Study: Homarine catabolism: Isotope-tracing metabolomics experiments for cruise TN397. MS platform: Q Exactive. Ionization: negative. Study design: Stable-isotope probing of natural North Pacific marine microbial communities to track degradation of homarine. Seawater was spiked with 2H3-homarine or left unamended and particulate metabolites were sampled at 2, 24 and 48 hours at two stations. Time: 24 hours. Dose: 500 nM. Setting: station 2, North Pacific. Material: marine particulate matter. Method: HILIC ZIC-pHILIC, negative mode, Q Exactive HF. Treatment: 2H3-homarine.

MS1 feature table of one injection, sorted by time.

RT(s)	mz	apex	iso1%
478	157.0115	6.1e4	-
478	144.9746	4.6e4	-
479	185.0216	8.2e4	-
480	61.1153	2.7e5	-
480	102.0550	2.4e5	-
480	214.0787	9.2e4	-
480	225.0892	6.7e4	-
480	188.0931	6.5e4	-
480	79.0290	6.5e4	-
481	66.0085	3.1e5	-
482	84.0273	8.2e4	-
482	148.0620	6.8e4	-
482	88.0393	6.4e4	-
483	73.0158	1.0e5	-
484	277.9223	1.9e5	-
484	158.0464	1.0e5	-
484	142.0401	5.2e4	-
485	195.9975	3.2e5	-
485	197.9955	3.2e5	-
485	61.9982	1.4e5	-
485	279.9203	7.9e4	-
486	138.0220	1.1e5	-
486	275.9243	9.7e4	-
486	109.0050	8.8e4	-
486	123.0190	8.0e4	-
486	171.1384	6.4e4	-
486	154.0866	5.4e4	-
487	108.0192	2.1e5	-
487	167.0570	1.8e5	-
488	161.0460	1.2e5	-
488	76.0029	7.3e4	-
488	129.0297	6.0e4	-
488	61.0431	5.8e4	-
489	301.8888	2.3e5	-
489	61.0041	1.3e5	-
489	292.0050	9.0e4	-
489	143.9198	7.6e4	-
490	266.0898	2.0e5	-
490	80.8772	1.9e5	-
490	160.0510	1.5e5	-
490	80.9535	1.3e5	-
490	210.0593	1.1e5	-
490	129.0548	8.8e4	-
490	213.0890	8.0e4	-
490	200.0939	5.7e4	-
491	61.1152	2.9e5	-
491	135.0303	1.2e5	-
491	158.8443	9.0e4	-
491	120.0193	6.5e4	-
492	95.9750	8.7e4	-
492	87.0188	8.3e4	-
493	182.8244	3.1e5	-
493	61.0270	1.3e5	-
493	92.0325	1.0e5	-
493	78.9047	8.5e4	-
494	178.8435	3.2e5	-
494	180.8264	1.6e5	-
494	290.0072	1.1e5	-
494	347.0000	1.1e5	-
494	78.9305	1.0e5	-
494	332.8598	8.7e4	-
494	78.9553	7.5e4	-
494	264.7369	6.6e4	-
494	256.8792	5.9e4	-
495	180.8415	3.5e5	-
495	94.9127	1.1e5	-
496	303.8868	2.4e5	-
497	160.8423	2.0e5	-
497	184.8224	1.5e5	-
498	74.9926	1.5e5	-
498	88.0029	1.1e5	-
498	61.0042	7.4e4	-
499	162.8403	1.1e5	-
499	185.0826	5.4e4	-
500	303.6814	1.3e5	-
500	123.0191	9.2e4	-
500	80.9296	8.2e4	-
500	77.9685	7.1e4	-
500	78.9311	6.5e4	-
500	123.9664	5.6e4	-
500	214.0806	1.4e5	-
500	61.0271	1.2e5	-
500	87.0188	7.0e4	-
501	96.9106	1.1e5	-
501	79.9562	8.0e4	-
501	129.0549	6.5e4	-
501	123.9211	5.5e4	-
503	61.0359	1.6e5	-
503	301.6836	9.5e4	-
503	141.0007	8.2e4	-
504	152.9950	3.6e5	-
504	138.0221	9.1e4	-
504	190.0730	8.7e4	-
504	165.0776	7.8e4	-
504	108.0386	5.4e4	-
505	90.9702	2.0e5	-
505	256.8792	6.4e4	-
505	123.0666	5.2e4	-
506	100.9845	1.3e5	-
507	101.0597	2.5e5	-
507	255.8819	7.6e4	-
509	61.1153	2.7e5	-
509	174.9061	1.1e5	-
510	61.0365	9.3e4	-
510	88.0029	9.3e4	-
511	176.9041	1.4e5	-
511	356.8758	5.7e4	-
511	162.8403	4.4e4	-
511	305.6795	4.2e4	-
513	253.8837	7.6e4	-
513	290.0073	6.4e4	-
513	152.0016	6.4e4	-
513	101.0345	6.2e4	-
513	93.0447	5.7e4	-
513	126.0300	4.7e4	-
513	112.0142	4.4e4	-
513	98.0237	1.9e5	-
513	136.0395	1.6e5	-
513	72.9919	9.1e4	-
513	256.2364	8.2e4	-
513	133.0591	7.4e4	-
513	95.9750	6.6e4	-
513	120.0193	6.5e4	-
513	85.0396	5.7e4	-
513	95.0603	5.2e4	-
514	96.9838	1.1e5	-
514	173.0462	9.3e4	-
514	184.0623	8.4e4	-
514	358.8740	6.4e4	-
514	117.0911	5.9e4	-
514	284.2679	5.9e4	-
514	239.1063	4.5e4	-
514	191.0570	4.1e4	-
515	330.8619	7.5e4	-
515	232.9501	5.8e4	-
516	230.9522	5.0e4	-
516	228.0697	4.6e4	-
517	129.0548	5.2e4	-
517	78.9657	4.9e4	-
519	77.9685	5.7e4	-
519	199.1700	4.8e4	-
520	96.9764	4.1e5	-
521	94.0035	7.5e4	-
521	79.0290	6.6e4	-
521	164.0823	6.6e4	-
521	93.0003	6.1e4	-
521	80.0106	5.4e4	-
522	98.0349	9.6e4	-
523	122.0350	3.8e5	-
523	116.0707	2.7e5	-
523	187.0620	1.0e5	-
523	104.0243	8.4e4	-
523	135.0303	7.2e4	-
523	137.0460	7.0e4	-
523	68.0243	6.5e4	-
523	201.0779	6.0e4	-
523	110.0237	5.8e4	-
523	151.0617	5.8e4	-
523	174.0667	5.5e4	-
523	158.0716	4.7e4	-
524	137.0348	1.1e5	-
524	96.0080	8.6e4	-
524	95.0603	6.5e4	-
524	143.0355	4.4e4	-
524	117.0448	5.6e4	-
524	61.0104	4.8e4	-
524	105.0182	4.4e4	-
525	172.9573	1.9e5	-
525	74.9927	1.9e5	-
525	154.9467	5.7e4	-
525	115.0503	4.8e4	-
526	180.0522	1.6e5	-
526	242.0784	1.3e5	-
526	185.0826	8.8e4	-
526	165.0187	7.2e4	-
526	94.0368	4.9e4	-
528	151.0393	4.4e4	-
529	61.0269	9.6e4	-
530	171.1384	5.8e4	-
530	253.8837	4.8e4	-
530	109.0509	4.4e4	-
531	139.0505	7.5e4	-
531	300.0092	6.7e4	-
531	107.0491	5.4e4	-
531	178.0365	5.4e4	-
531	150.0301	4.6e4	-
531	112.0394	4.5e4	-
532	61.0015	3.5e5	-
532	302.0071	6.6e4	-
533	259.1305	4.2e4	-
534	101.0233	1.6e5	-
534	160.0972	1.0e5	-
534	164.0821	4.5e4	-
535	61.0271	9.7e4	-
536	100.0030	5.8e4	-
536	179.0569	5.4e4	-
536	228.0890	5.1e4	-
536	122.0349	2.3e5	-
538	76.0028	9.4e4	-
538	133.0147	8.9e4	-
